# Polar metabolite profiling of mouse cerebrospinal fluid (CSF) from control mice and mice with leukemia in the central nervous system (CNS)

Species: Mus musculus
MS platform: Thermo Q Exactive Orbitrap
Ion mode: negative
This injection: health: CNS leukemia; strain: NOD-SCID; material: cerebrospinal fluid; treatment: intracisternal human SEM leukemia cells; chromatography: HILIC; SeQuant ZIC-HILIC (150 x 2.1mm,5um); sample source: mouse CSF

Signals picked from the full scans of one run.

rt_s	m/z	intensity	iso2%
107	266.151	9.4e5	-
107	295.138	8.3e5	-
107	317.143	8.1e5	-
107	226.008	7.9e5	-
107	257.982	5.8e5	-
107	277.991	5.7e5	-
107	337.947	4.2e5	-
108	280.953	1.2e6	-
109	275.980	4.9e6	-
109	276.988	3.9e6	-
109	312.172	3.5e6	-
109	180.013	3.1e6	-
109	350.017	2.4e6	-
109	224.002	2.2e6	-
109	260.993	2.1e6	-
109	105.751	1.8e6	-
109	456.964	1.7e6	-
109	723.159	1.6e6	-
109	229.017	1.5e6	-
109	305.975	1.5e6	-
109	151.981	1.3e6	-
109	423.227	1.3e6	-
109	348.038	1.3e6	-
109	299.149	1.3e6	-
109	168.966	1.3e6	-
109	279.124	1.2e6	-
109	94.224	1.2e6	-
109	852.004	1.2e6	-
109	749.194	1.2e6	-
109	383.009	1.1e6	-
109	798.253	1.0e6	-
109	179.017	9.7e5	-
109	306.027	8.3e5	-
109	313.165	8.2e5	-
109	309.154	6.9e5	-
109	693.138	6.5e5	-
109	107.991	6.1e5	-
109	289.980	5.6e5	-
109	647.107	4.7e5	-
109	634.091	4.4e5	-
